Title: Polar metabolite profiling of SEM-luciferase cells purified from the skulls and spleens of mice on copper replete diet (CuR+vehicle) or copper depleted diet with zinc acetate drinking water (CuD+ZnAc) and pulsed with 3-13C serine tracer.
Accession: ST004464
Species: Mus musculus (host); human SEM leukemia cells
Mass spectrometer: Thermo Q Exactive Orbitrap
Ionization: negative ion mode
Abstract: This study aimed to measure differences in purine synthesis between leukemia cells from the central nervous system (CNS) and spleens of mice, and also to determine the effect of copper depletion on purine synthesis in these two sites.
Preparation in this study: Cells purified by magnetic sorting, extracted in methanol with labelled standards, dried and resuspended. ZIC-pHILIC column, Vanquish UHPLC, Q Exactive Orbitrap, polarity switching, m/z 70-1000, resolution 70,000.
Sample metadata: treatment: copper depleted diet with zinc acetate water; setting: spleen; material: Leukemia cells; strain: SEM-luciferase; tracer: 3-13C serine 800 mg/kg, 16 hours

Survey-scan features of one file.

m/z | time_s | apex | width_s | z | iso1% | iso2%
138.968 | 415 | 5.4e5 | 15 | - | - | -
207.013 | 415 | 4.5e5 | 61 | - | - | -
248.046 | 415 | 4.3e5 | 10 | - | - | -
563.950 | 415 | 3.8e5 | 16 | - | - | -
354.069 | 415 | 2.9e5 | 21 | - | - | -
161.046 | 415 | 2.0e5 | 10 | - | - | -
157.012 | 416 | 1.6e6 | 21 | - | - | -
317.996 | 416 | 1.4e6 | 18 | - | - | -
318.988 | 416 | 9.2e5 | 15 | - | - | -
369.015 | 416 | 8.7e5 | 16 | - | - | -
299.063 | 416 | 5.7e5 | 21 | - | - | -
331.029 | 416 | 4.1e5 | 22 | - | - | -
313.165 | 416 | 4.1e5 | 69 | - | - | -
239.004 | 416 | 3.7e5 | 29 | - | - | -
293.069 | 416 | 3.7e5 | 23 | - | - | -
409.100 | 416 | 3.6e5 | 17 | - | - | -
307.030 | 416 | 3.4e5 | 12 | - | - | -
335.062 | 416 | 2.4e5 | 14 | - | - | -
199.983 | 417 | 3.2e6 | 78 | - | - | -
88.041 | 417 | 2.3e6 | 30 | - | - | -
76.970 | 417 | 8.9e5 | 60 | - | - | -
100.041 | 417 | 7.7e5 | 47 | - | - | -
315.034 | 417 | 6.0e5 | 24 | - | - | -
197.978 | 417 | 5.2e5 | 74 | - | - | -
96.978 | 417 | 4.9e5 | 48 | - | - | -
101.036 | 417 | 4.1e5 | 20 | - | - | -
322.049 | 417 | 3.1e5 | 10 | - | - | -
227.005 | 417 | 2.8e5 | 17 | - | - | -
237.078 | 417 | 2.6e5 | 9 | - | - | -
122.086 | 417 | 2.5e5 | 16 | - | - | -
335.023 | 417 | 1.7e5 | 12 | - | - | -
135.035 | 418 | 1.5e6 | 29 | - | - | -
135.023 | 418 | 6.0e5 | 21 | - | - | -
255.033 | 418 | 3.8e5 | 27 | - | - | -
395.046 | 418 | 3.2e5 | 24 | - | - | -
125.002 | 418 | 2.9e5 | 7 | - | - | -
125.007 | 418 | 2.6e5 | 10 | - | - | -
136.994 | 418 | 2.6e5 | 12 | - | - | -
80.965 | 420 | 1.9e6 | 60 | - | - | -
104.007 | 420 | 1.1e6 | 24 | - | - | -
313.024 | 420 | 8.5e5 | 18 | - | - | -
356.056 | 420 | 7.6e5 | 20 | - | - | -
377.035 | 420 | 5.7e5 | 27 | - | - | -
265.148 | 420 | 5.3e5 | 62 | - | - | -
350.043 | 420 | 3.7e5 | 10 | - | - | -
271.068 | 420 | 3.2e5 | 21 | - | - | -
118.015 | 420 | 2.3e5 | 10 | - | - | -
117.020 | 421 | 2.5e6 | 110 | - | - | -
134.988 | 421 | 4.8e5 | 14 | - | - | -
333.064 | 421 | 3.8e5 | 21 | - | - | -
135.971 | 421 | 3.0e5 | 23 | - | - | -
353.037 | 421 | 2.7e5 | 23 | - | - | -
120.999 | 421 | 2.4e5 | 8 | - | - | -
135.036 | 422 | 1.3e6 | 22 | - | - | -
291.000 | 422 | 9.3e5 | 36 | - | - | -
334.059 | 422 | 6.6e5 | 39 | - | - | -
114.020 | 422 | 3.2e5 | 15 | - | - | -
341.197 | 422 | 2.5e5 | 14 | - | - | -
189.022 | 423 | 1.5e6 | 5 | - | - | -
396.971 | 423 | 1.2e6 | 10 | - | - | -
166.055 | 423 | 1.0e6 | 42 | - | - | -
160.025 | 423 | 7.8e5 | 24 | - | - | -
167.018 | 423 | 4.7e5 | 32 | - | - | -
226.039 | 423 | 4.1e5 | 24 | - | - | -
257.031 | 423 | 3.3e5 | 16 | - | - | -
217.987 | 423 | 2.5e5 | 15 | - | - | -
366.058 | 423 | 2.2e5 | 12 | - | - | -
200.998 | 423 | 2.0e5 | 13 | - | - | -
133.015 | 424 | 1.0e6 | 71 | - | - | -
132.031 | 424 | 3.0e5 | 5 | - | - | -
181.072 | 425 | 2.8e6 | 14 | 1 | 8 | -
95.980 | 425 | 7.4e5 | 58 | - | - | -
361.040 | 425 | 3.8e5 | 25 | - | - | -
135.040 | 425 | 3.6e5 | 10 | - | - | -
135.020 | 425 | 2.3e5 | 10 | - | - | -
325.096 | 426 | 4.7e5 | 10 | - | - | -
257.037 | 428 | 9.3e5 | 28 | - | - | -
137.941 | 428 | 6.8e5 | 71 | - | - | -
135.037 | 428 | 6.3e5 | 16 | - | - | -
275.048 | 428 | 6.3e5 | 21 | - | - | -
333.045 | 428 | 4.8e5 | 15 | - | - | -
353.091 | 428 | 3.8e5 | 12 | - | - | -
187.062 | 428 | 2.7e5 | 8 | - | - | -
115.040 | 428 | 2.1e5 | 8 | - | - | -
229.036 | 428 | 1.8e5 | 8 | - | - | -
288.998 | 429 | 1.7e6 | 33 | - | - | -
128.983 | 429 | 7.4e5 | 38 | - | - | -
341.976 | 429 | 3.6e5 | 23 | - | - | -
74.962 | 429 | 2.7e5 | 9 | - | - | -
192.040 | 429 | 2.3e5 | 13 | - | - | -
185.046 | 429 | 2.3e5 | 14 | - | - | -
237.125 | 429 | 1.7e5 | 9 | - | - | -
88.004 | 430 | 1.7e6 | 52 | - | - | -
294.992 | 430 | 1.6e6 | 20 | - | - | -
220.984 | 430 | 9.7e5 | 12 | - | - | -
136.004 | 431 | 1.5e6 | 13 | - | - | -
192.989 | 431 | 1.4e6 | 13 | - | - | -
298.988 | 431 | 6.6e5 | 14 | - | - | -
290.993 | 431 | 5.9e5 | 47 | - | - | -
194.986 | 431 | 4.7e5 | 10 | - | - | -
391.070 | 431 | 4.1e5 | 31 | - | - | -
358.040 | 431 | 3.3e5 | 6 | - | - | -
223.000 | 431 | 2.1e5 | 6 | - | - | -
116.983 | 432 | 9.8e5 | 93 | - | - | -
340.062 | 432 | 4.9e5 | 28 | - | - | -
156.968 | 432 | 2.9e5 | 9 | - | - | -
243.031 | 432 | 2.5e5 | 12 | - | - | -
296.989 | 433 | 9.6e5 | 20 | - | - | -
246.026 | 433 | 5.3e5 | 7 | - | - | -
222.982 | 433 | 3.7e5 | 16 | - | - | -
217.049 | 435 | 8.5e5 | 14 | - | - | -
204.970 | 435 | 3.9e5 | 8 | - | - | -
249.992 | 435 | 3.6e5 | 10 | - | - | -
311.063 | 436 | 1.4e6 | 24 | - | - | -
380.065 | 436 | 1.3e6 | 6 | - | - | -
351.039 | 436 | 1.3e6 | 7 | - | - | -
247.995 | 436 | 1.1e6 | 16 | - | - | -
232.984 | 436 | 9.4e5 | 12 | - | - | -
409.044 | 436 | 8.9e5 | 7 | - | - | -
202.973 | 436 | 8.2e5 | 14 | - | - | -
408.060 | 436 | 7.9e5 | 7 | - | - | -
352.070 | 436 | 6.8e5 | 7 | - | - | -
322.050 | 436 | 4.8e5 | 9 | - | - | -
343.053 | 436 | 4.3e5 | 18 | - | - | -
363.075 | 436 | 3.3e5 | 17 | - | - | -
219.046 | 436 | 3.3e5 | 9 | - | - | -
132.868 | 437 | 1.7e6 | 24 | - | - | -
323.044 | 437 | 9.7e5 | 15 | - | - | -
157.037 | 437 | 8.8e5 | 18 | - | - | -
206.031 | 437 | 7.8e5 | 50 | - | - | -
352.058 | 437 | 7.2e5 | 38 | - | - | -
341.074 | 437 | 6.0e5 | 14 | - | - | -
154.994 | 437 | 4.1e5 | 13 | - | - | -
248.055 | 437 | 3.4e5 | 6 | - | - | -
248.974 | 438 | 2.5e6 | 147 | - | - | -
145.026 | 438 | 5.9e5 | 7 | - | - | -
305.033 | 438 | 4.8e5 | 16 | - | - | -
317.016 | 438 | 4.4e5 | 15 | - | - | -
118.999 | 438 | 3.9e5 | 73 | - | - | -
134.989 | 438 | 3.0e5 | 12 | - | - | -
160.992 | 439 | 2.1e6 | 21 | - | - | -
318.052 | 439 | 1.3e6 | 14 | - | - | -
134.865 | 439 | 1.2e6 | 17 | - | - | -
158.994 | 439 | 1.1e6 | 17 | - | - | -
305.016 | 439 | 7.4e5 | 18 | - | - | -
136.863 | 439 | 7.1e5 | 24 | - | - | -
213.982 | 440 | 2.1e6 | 84 | - | - | -
292.040 | 440 | 1.9e6 | 20 | - | - | -
347.044 | 440 | 1.7e6 | 22 | - | - | -
319.032 | 440 | 1.3e6 | 16 | - | - | -
288.042 | 440 | 1.1e6 | 16 | - | - | -
185.010 | 440 | 9.0e5 | 18 | - | - | -
145.029 | 440 | 8.4e5 | 19 | - | - | -
179.057 | 440 | 7.4e5 | 13 | - | - | -
393.050 | 440 | 4.9e5 | 18 | - | - | -
570.999 | 440 | 4.4e5 | 16 | - | - | -
540.987 | 440 | 4.1e5 | 7 | - | - | -
317.033 | 441 | 2.2e6 | 13 | - | - | -
174.041 | 441 | 1.9e6 | 38 | - | - | -
285.026 | 441 | 8.5e5 | 38 | - | - | -
385.064 | 441 | 7.7e5 | 16 | - | - | -
344.032 | 441 | 5.6e5 | 26 | - | - | -
346.047 | 441 | 5.5e5 | 9 | - | - | -
267.073 | 441 | 4.9e5 | 22 | - | - | -
193.024 | 441 | 4.8e5 | 23 | - | - | -
94.925 | 443 | 2.5e6 | 34 | - | - | -
183.013 | 443 | 4.4e5 | 13 | - | - | -
219.051 | 444 | 3.1e6 | 29 | - | - | -
229.997 | 444 | 1.8e6 | 38 | - | - | -
170.834 | 444 | 1.3e6 | 16 | - | - | -
172.831 | 444 | 7.1e5 | 15 | - | - | -
235.047 | 444 | 6.4e5 | 16 | - | - | -
200.021 | 444 | 6.1e5 | 39 | - | - | -
335.027 | 444 | 5.4e5 | 11 | - | - | -
227.016 | 444 | 4.6e5 | 24 | - | - | -
124.988 | 445 | 9.8e5 | 15 | - | - | -
246.058 | 445 | 9.5e5 | 18 | - | - | -
409.100 | 445 | 5.0e5 | 15 | - | - | -
144.997 | 446 | 1.1e6 | 21 | - | - | -
285.990 | 446 | 8.6e5 | 19 | - | - | -
100.012 | 446 | 6.1e5 | 25 | - | - | -
316.037 | 446 | 5.7e5 | 13 | - | - | -
144.968 | 447 | 3.4e6 | 16 | - | - | -
145.005 | 447 | 2.5e6 | 18 | - | - | -
286.001 | 447 | 2.2e6 | 10 | - | - | -
196.986 | 447 | 1.8e6 | 19 | - | - | -
145.004 | 447 | 1.6e6 | 21 | - | - | -
145.027 | 447 | 1.6e6 | 15 | - | - | -
199.805 | 447 | 1.6e6 | 24 | - | - | -
145.037 | 447 | 1.5e6 | 15 | - | - | -
168.837 | 447 | 1.0e6 | 19 | - | - | -
145.000 | 447 | 9.3e5 | 13 | - | - | -
222.992 | 447 | 8.2e5 | 22 | - | - | -
131.036 | 447 | 7.2e5 | 6 | - | - | -
96.922 | 447 | 6.6e5 | 14 | - | - | -
303.049 | 447 | 6.0e5 | 9 | - | - | -
145.045 | 447 | 5.6e5 | 7 | - | - | -
145.063 | 448 | 3.2e6 | 9 | - | - | -
144.994 | 448 | 8.0e5 | 28 | - | - | -
313.007 | 448 | 6.5e5 | 7 | - | - | -
145.056 | 448 | 6.4e5 | 10 | - | - | -
70.946 | 449 | 9.8e5 | 17 | - | - | -
159.845 | 449 | 9.4e5 | 14 | - | - | -
117.008 | 449 | 6.7e5 | 23 | - | - | -
214.013 | 449 | 6.6e5 | 14 | - | - | -
323.964 | 449 | 6.2e5 | 16 | - | - | -
275.014 | 449 | 5.2e5 | 11 | - | - | -
161.843 | 451 | 8.8e5 | 8 | - | - | -
198.983 | 451 | 7.8e5 | 13 | - | - | -
217.030 | 451 | 7.7e5 | 24 | - | - | -
352.973 | 451 | 4.8e5 | 8 | - | - | -
321.967 | 452 | 1.7e6 | 16 | - | - | -
72.943 | 452 | 1.3e6 | 15 | - | - | -
86.001 | 452 | 8.6e5 | 17 | - | - | -
216.994 | 453 | 2.5e6 | 22 | - | - | -
160.842 | 453 | 2.4e6 | 19 | - | - | -
195.811 | 453 | 2.1e6 | 15 | - | - | -
329.033 | 453 | 1.9e6 | 21 | - | - | -
162.840 | 453 | 1.8e6 | 18 | - | - | -
345.028 | 453 | 1.8e6 | 24 | - | - | -
211.987 | 453 | 4.9e5 | 30 | - | - | -
175.014 | 454 | 1.6e6 | 27 | - | - | -
374.042 | 454 | 6.7e5 | 17 | - | - | -
392.037 | 454 | 6.5e5 | 27 | - | - | -
197.808 | 455 | 2.8e6 | 22 | - | - | -
215.033 | 455 | 2.1e6 | 26 | - | - | -
147.021 | 455 | 1.7e6 | 22 | - | - | -
308.099 | 455 | 1.3e6 | 13 | - | - | -
148.022 | 455 | 1.2e6 | 23 | - | - | -
376.043 | 455 | 5.0e5 | 10 | - | - | -
322.051 | 455 | 4.1e5 | 13 | - | - | -
144.969 | 456 | 2.2e6 | 7 | - | - | -
247.046 | 456 | 2.2e6 | 24 | - | - | -
124.988 | 456 | 1.5e6 | 19 | - | - | -
390.037 | 456 | 1.1e6 | 22 | - | - | -
178.976 | 456 | 7.8e5 | 22 | - | - | -
512.151 | 456 | 6.5e5 | 15 | - | - | -
201.018 | 456 | 6.3e5 | 31 | - | - | -
164.836 | 456 | 6.2e5 | 17 | - | - | -
278.999 | 457 | 2.8e6 | 13 | - | - | -
275.041 | 457 | 1.6e6 | 21 | - | - | -
152.996 | 457 | 1.2e6 | 41 | - | - | -
130.062 | 457 | 9.1e5 | 19 | - | - | -
217.036 | 457 | 8.9e5 | 16 | - | - | -
562.955 | 457 | 7.7e5 | 23 | - | - | -
140.983 | 457 | 6.0e5 | 19 | - | - | -
293.052 | 457 | 4.5e5 | 16 | - | - | -
163.074 | 459 | 3.2e6 | 15 | - | - | -
244.023 | 459 | 1.6e6 | 22 | - | - | -
278.003 | 459 | 8.2e5 | 13 | - | - | -
91.717 | 459 | 7.4e5 | 23 | - | - | -
187.025 | 459 | 7.2e5 | 33 | - | - | -
74.940 | 459 | 6.0e5 | 14 | - | - | -
333.020 | 459 | 5.9e5 | 9 | - | - | -
229.036 | 459 | 5.8e5 | 11 | - | - | -
199.025 | 459 | 5.2e5 | 9 | - | - | -
74.025 | 459 | 3.7e5 | 13 | - | - | -
609.133 | 459 | 3.3e5 | 10 | - | - | -
183.007 | 460 | 3.3e6 | 38 | - | - | -
112.988 | 460 | 3.0e6 | 60 | - | - | -
201.022 | 460 | 1.4e6 | 23 | - | - | -
383.048 | 460 | 1.4e6 | 26 | - | - | -
237.062 | 460 | 7.3e5 | 11 | - | - | -
338.046 | 460 | 7.1e5 | 36 | - | - | -
216.000 | 460 | 5.4e5 | 8 | - | - | -
318.052 | 460 | 5.2e5 | 15 | - | - | -
172.026 | 460 | 4.7e5 | 22 | - | - | -
123.062 | 461 | 2.1e6 | 11 | - | - | -
228.010 | 461 | 2.0e6 | 24 | - | - | -
439.150 | 461 | 1.3e6 | 13 | - | - | -
212.999 | 461 | 1.2e6 | 13 | - | - | -
235.046 | 461 | 9.3e5 | 26 | - | - | -
246.020 | 461 | 6.3e5 | 11 | - | - | -
118.999 | 461 | 6.2e5 | 14 | - | - | -
245.007 | 461 | 5.0e5 | 15 | - | - | -
179.020 | 461 | 4.0e5 | 18 | - | - | -
331.047 | 461 | 4.0e5 | 17 | - | - | -
338.063 | 461 | 3.3e5 | 16 | - | - | -
549.176 | 462 | 2.0e6 | 10 | 1 | 23 | -
391.090 | 462 | 1.3e6 | 13 | - | - | -
75.009 | 462 | 1.0e6 | 5 | - | - | -
350.032 | 462 | 8.1e5 | 18 | - | - | -
139.985 | 463 | 2.5e6 | 17 | - | - | -
357.069 | 463 | 2.4e6 | 11 | - | - | -
185.004 | 463 | 1.2e6 | 34 | - | - | -
116.983 | 463 | 1.0e6 | 31 | - | - | -
201.052 | 463 | 8.3e5 | 14 | - | - | -
578.950 | 463 | 7.9e5 | 15 | - | - | -
352.029 | 463 | 7.8e5 | 11 | - | - | -
281.052 | 463 | 5.6e5 | 7 | - | - | -
168.043 | 463 | 5.0e5 | 11 | - | - | -
228.082 | 463 | 5.0e5 | 17 | - | - | -
158.994 | 463 | 4.7e5 | 9 | - | - | -
262.065 | 463 | 4.4e5 | 11 | - | - | -
136.004 | 463 | 3.1e5 | 18 | - | - | -
337.059 | 464 | 2.7e6 | 14 | - | - | -
402.119 | 464 | 1.3e6 | 11 | - | - | -
155.035 | 464 | 9.2e5 | 18 | - | - | -
308.068 | 464 | 9.1e5 | 15 | - | - | -
431.121 | 464 | 7.6e5 | 14 | - | - | -
145.003 | 464 | 4.5e5 | 10 | - | - | -
335.027 | 464 | 4.2e5 | 14 | - | - | -
78.959 | 464 | 3.7e5 | 5 | - | - | -
448.124 | 465 | 1.4e6 | 19 | - | - | -
125.025 | 465 | 1.3e6 | 18 | - | - | -
409.100 | 465 | 9.9e5 | 26 | - | - | -
368.090 | 465 | 5.9e5 | 8 | - | - | -
136.863 | 465 | 4.1e5 | 11 | - | - | -
438.095 | 465 | 4.0e5 | 8 | - | - | -
211.987 | 465 | 3.5e5 | 16 | - | - | -
386.124 | 465 | 3.2e5 | 15 | - | - | -
128.983 | 465 | 2.3e5 | 9 | - | - | -
369.086 | 467 | 2.1e6 | 10 | 1 | 12 | 43
588.177 | 467 | 1.7e6 | 15 | 1 | 35 | -
223.000 | 467 | 1.6e6 | 11 | - | - | -
364.058 | 467 | 1.4e6 | 19 | - | - | -
215.057 | 467 | 1.3e6 | 19 | - | - | -
233.067 | 467 | 1.1e6 | 11 | - | - | -
130.051 | 467 | 6.5e5 | 29 | - | - | -
551.173 | 467 | 5.9e5 | 15 | - | - | -
336.063 | 467 | 5.9e5 | 14 | - | - | -
624.158 | 467 | 3.8e5 | 16 | - | - | -
75.009 | 468 | 8.7e5 | 17 | - | - | -
366.058 | 468 | 7.8e5 | 15 | - | - | -
468.105 | 468 | 6.2e5 | 10 | - | - | -
191.038 | 468 | 5.4e5 | 15 | - | - | -
764.212 | 468 | 4.9e5 | 15 | - | - | -
295.886 | 468 | 4.9e5 | 18 | - | - | -
288.971 | 468 | 4.6e5 | 11 | - | - | -
137.036 | 468 | 4.0e5 | 9 | - | - | -
169.008 | 468 | 3.8e5 | 14 | - | - | -
382.068 | 468 | 3.3e5 | 11 | - | - | -
245.039 | 469 | 1.9e6 | 45 | - | - | -
664.121 | 469 | 1.8e6 | 15 | 1 | 25 | -
363.056 | 469 | 8.5e5 | 18 | - | - | -
226.049 | 469 | 7.9e5 | 16 | - | - | -
426.938 | 469 | 7.0e5 | 29 | - | - | -
363.095 | 469 | 3.8e5 | 15 | - | - | -
141.020 | 469 | 3.7e5 | 22 | - | - | -
228.966 | 469 | 3.2e5 | 10 | - | - | -
513.095 | 469 | 3.2e5 | 7 | - | - | -
254.079 | 469 | 2.9e5 | 15 | - | - | -
353.055 | 470 | 2.6e6 | 19 | 1 | 17 | -
348.063 | 470 | 2.1e6 | 24 | - | - | -
151.004 | 470 | 1.5e6 | 14 | - | - | -
383.065 | 470 | 1.0e6 | 18 | - | - | -
137.007 | 470 | 8.9e5 | 11 | - | - | -
100.004 | 470 | 8.0e5 | 24 | - | - | -
121.030 | 470 | 7.7e5 | 19 | - | - | -
331.556 | 470 | 7.2e5 | 15 | - | - | -
565.946 | 470 | 5.4e5 | 15 | - | - | -
185.987 | 470 | 4.7e5 | 17 | - | - | -
466.134 | 470 | 4.7e5 | 11 | - | - | -
297.883 | 470 | 4.6e5 | 17 | - | - | -
269.015 | 470 | 4.6e5 | 10 | - | - | -
193.036 | 470 | 4.4e5 | 16 | - | - | -
293.966 | 470 | 4.2e5 | 9 | - | - | -
439.092 | 470 | 4.2e5 | 8 | - | - | -
137.025 | 470 | 4.0e5 | 21 | - | - | -
199.025 | 470 | 3.3e5 | 10 | - | - | -
313.062 | 470 | 3.2e5 | 7 | - | - | -
269.132 | 470 | 2.7e5 | 6 | - | - | -
160.025 | 470 | 2.7e5 | 15 | - | - | -
167.989 | 470 | 2.4e5 | 7 | - | - | -
563.951 | 471 | 3.1e6 | 23 | - | - | -
197.022 | 471 | 2.7e6 | 15 | - | - | -
123.999 | 471 | 2.3e6 | 25 | - | - | -
402.015 | 471 | 1.3e6 | 10 | - | - | -
291.970 | 471 | 1.0e6 | 11 | - | - | -
320.966 | 471 | 6.6e5 | 17 | - | - | -
299.102 | 471 | 6.0e5 | 9 | - | - | -
448.021 | 471 | 5.9e5 | 13 | - | - | -
663.154 | 471 | 5.4e5 | 15 | - | - | -
123.009 | 471 | 5.3e5 | 15 | - | - | -
85.004 | 471 | 5.2e5 | 13 | - | - | -
166.999 | 471 | 4.9e5 | 17 | - | - | -
92.048 | 471 | 4.7e5 | 18 | - | - | -
122.025 | 471 | 4.6e5 | 18 | - | - | -
116.036 | 471 | 4.4e5 | 17 | - | - | -
430.010 | 471 | 4.3e5 | 9 | - | - | -
135.033 | 471 | 4.2e5 | 6 | - | - | -
379.070 | 471 | 4.0e5 | 21 | - | - | -
166.015 | 471 | 3.6e5 | 17 | - | - | -
108.000 | 471 | 3.4e5 | 15 | - | - | -
210.034 | 471 | 2.7e5 | 13 | - | - | -
125.018 | 472 | 1.4e6 | 14 | - | - | -
138.015 | 472 | 9.7e5 | 13 | - | - | -
331.093 | 472 | 5.1e5 | 10 | - | - | -
316.118 | 472 | 4.5e5 | 16 | - | - | -
250.029 | 472 | 3.5e5 | 15 | - | - | -
428.110 | 472 | 3.3e5 | 9 | - | - | -
236.998 | 472 | 3.2e5 | 14 | - | - | -
159.067 | 472 | 3.1e5 | 13 | - | - | -
151.994 | 472 | 2.5e5 | 9 | - | - | -
212.003 | 473 | 2.3e6 | 14 | - | - | -
432.026 | 473 | 1.9e6 | 15 | - | - | -
302.102 | 473 | 5.0e5 | 13 | - | - | -
192.989 | 473 | 4.3e5 | 9 | - | - | -
167.005 | 473 | 3.8e5 | 10 | - | - | -
394.993 | 473 | 3.6e5 | 15 | - | - | -
